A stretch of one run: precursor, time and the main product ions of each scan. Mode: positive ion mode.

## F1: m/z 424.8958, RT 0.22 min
90.978	503
96.923	214
98.920	177
108.988	145
191.045	212
218.919	287
220.936	441
222.863	147
226.947	291
234.943	135
256.934	137
288.923	999
289.919	247
381.030	486

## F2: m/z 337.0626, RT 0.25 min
132.004	27
138.055	21
146.020	14
175.047	14
178.009	26
203.077	50
204.026	118
217.057	13
221.091	27
233.051	19
247.069	38
279.057	84
280.057	13
337.063	999

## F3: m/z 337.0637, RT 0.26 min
132.004	40
138.053	28
146.021	18
178.012	30
189.058	16
203.079	51
204.026	122
221.088	25
233.054	49
235.069	16
247.068	21
261.043	17
279.057	123
337.064	999

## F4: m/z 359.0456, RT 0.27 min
132.000	25
138.048	17
199.990	34
204.024	48
243.033	28
255.036	36
269.053	151
271.074	31
287.056	27
301.039	79
315.051	20
316.048	20
341.045	18
359.045	999

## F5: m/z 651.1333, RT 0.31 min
204.027	15
269.050	78
294.103	13
301.038	35
315.080	999
316.084	198
317.086	90
337.060	38
356.037	20
359.045	805
360.050	91
361.063	19
631.136	19
651.132	333

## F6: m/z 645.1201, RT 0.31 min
160.060	29
239.036	18
263.035	15
265.040	17
293.094	23
315.082	142
353.033	999
354.042	123
355.033	78
359.043	31
371.040	32
372.041	14
643.105	14
645.114	260

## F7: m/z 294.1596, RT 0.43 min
88.039	10
114.055	28
132.066	267
133.070	14
160.062	999
161.064	82
162.067	11
247.095	36
276.145	25

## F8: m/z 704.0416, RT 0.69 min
210.058	71
378.779	61
382.947	33
437.910	48
450.769	30
503.816	40
622.002	41
644.013	999
645.011	158
646.019	101
661.837	45

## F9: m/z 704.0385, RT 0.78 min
80.946	41
429.973	32
437.859	41
524.779	62
572.680	20
585.096	29
602.029	33
603.806	46
644.009	999
645.018	133
646.018	68

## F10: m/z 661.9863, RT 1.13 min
266.810	107
288.926	75
292.887	78
384.845	91
456.834	62
462.759	117
524.953	97
554.778	58
560.758	88
574.772	55
596.768	97
622.026	999
659.994	162
661.994	84

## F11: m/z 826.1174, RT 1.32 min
135.011	97
167.024	101
188.055	79
188.077	90
189.076	88
205.102	187
354.923	60
536.046	73
621.978	139
622.031	999
623.017	185
626.495	60
644.017	220
717.702	82

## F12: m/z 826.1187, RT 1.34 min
188.036	95
188.070	120
189.076	75
203.057	66
289.942	95
540.003	81
558.015	167
622.029	999
623.031	237
644.008	68
644.984	66
684.998	79
708.809	81
747.040	70

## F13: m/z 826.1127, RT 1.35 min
188.070	125
203.054	94
205.100	181
292.924	47
457.988	53
475.986	47
622.030	999
623.036	198
624.026	77
644.025	159
735.852	60
747.026	74
782.728	49
804.944	68

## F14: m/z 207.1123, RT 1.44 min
128.987	55
146.061	88
147.062	203
148.059	60
188.067	82
189.075	999
190.079	126

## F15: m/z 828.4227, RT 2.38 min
183.153	115
383.188	115
481.232	142
553.805	178
587.318	129
624.647	152
656.397	115
730.785	158
774.400	119
798.153	122
806.333	122
810.738	171
819.937	155
828.415	999

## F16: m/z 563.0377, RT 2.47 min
128.955	87
248.961	100
293.016	999
293.991	82
294.018	150
298.909	87
311.008	84
404.920	97
457.036	92
492.157	82
496.596	92
536.997	92
552.250	90
560.783	105

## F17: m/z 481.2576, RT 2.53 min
113.059	821
216.921	464
267.042	642
274.830	517
306.138	607
306.999	767
308.087	553
316.913	642
370.916	446
393.939	553
402.047	856
408.964	999
440.003	624
445.177	892

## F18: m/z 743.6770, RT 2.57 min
268.136	109
337.147	168
479.202	103
605.821	105
625.611	103
638.609	103
644.047	121
680.337	178
680.843	220
737.658	151
738.008	189
738.335	124
739.338	105
743.676	999

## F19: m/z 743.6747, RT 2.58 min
125.111	71
182.084	74
240.134	123
311.136	89
498.212	79
648.630	74
680.345	156
687.694	76
733.875	102
735.856	94
738.009	91
738.606	91
739.839	83
743.674	999

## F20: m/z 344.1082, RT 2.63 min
138.093	94
161.069	66
186.052	51
202.109	84
239.133	94
262.039	112
285.123	69
296.099	71
300.135	58
313.136	81
327.062	104
329.077	173
344.106	999

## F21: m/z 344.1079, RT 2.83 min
151.097	221
161.094	58
180.051	48
188.914	37
196.055	40
198.058	97
225.098	53
278.096	56
285.120	56
287.136	47
297.064	40
305.257	55
329.079	77
344.107	999

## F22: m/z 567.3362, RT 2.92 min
236.884	91
284.721	74
341.885	106
384.952	79
389.238	99
390.244	94
417.013	111
429.719	94
464.945	79
476.863	79
531.254	86
565.273	96
565.315	126
567.334	999

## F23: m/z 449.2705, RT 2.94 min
83.023	110
134.998	313
140.070	152
199.027	100
292.901	93
308.996	96
322.930	103
382.991	79
445.119	79
446.331	83
447.259	96
449.270	999

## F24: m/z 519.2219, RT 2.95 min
90.978	154
135.005	151
199.023	202
233.002	143
239.128	147
343.189	999
344.193	488
344.312	165
345.191	253
346.181	110
361.192	162
452.978	114
461.154	114
516.788	327

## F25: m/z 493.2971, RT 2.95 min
121.893	99
199.151	128
257.189	269
285.185	371
303.204	247
310.027	83
310.864	80
320.960	90
321.168	90
321.203	263
322.186	83
423.660	125
476.147	96
493.299	999

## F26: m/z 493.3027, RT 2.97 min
90.978	57
115.052	43
166.106	57
257.190	99
285.188	104
292.938	49
300.923	62
302.043	56
303.193	167
339.272	51
353.982	63
433.936	90
491.291	67
493.298	999

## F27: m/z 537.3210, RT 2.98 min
133.090	60
144.077	73
226.916	64
335.128	76
345.144	117
348.938	90
355.156	90
364.108	94
411.326	64
448.958	83
458.140	80
479.977	73
519.206	71
537.325	999

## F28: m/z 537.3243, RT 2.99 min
149.905	83
190.170	39
210.967	59
268.914	55
363.090	36
365.228	39
370.401	58
401.068	50
414.003	71
423.019	35
519.282	76
535.214	35
535.290	46
537.323	999

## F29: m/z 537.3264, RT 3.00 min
84.042	81
200.939	73
231.098	81
278.889	83
309.113	69
347.221	147
361.192	86
365.233	145
386.978	78
436.888	81
455.991	83
488.269	91
519.294	78
537.326	999

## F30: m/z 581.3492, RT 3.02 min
113.059	106
157.096	125
199.060	93
210.925	99
378.858	96
408.915	115
409.958	86
412.761	96
439.117	90
460.955	93
556.989	106
571.828	106
574.875	135
581.355	999

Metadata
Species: Homo sapiens
Instrument: maXis
Preparation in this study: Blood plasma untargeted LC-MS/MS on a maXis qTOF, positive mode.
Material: blood plasma
Method: LC-MS/MS positive mode maXis
Clinical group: before antibiotics
Treatment: probe drugs (omeprazole, dextromethorphan, caffeine, midazolam)
Time: 120 min after dosing
Study: INN - Drug Metabolism Blood
Accession: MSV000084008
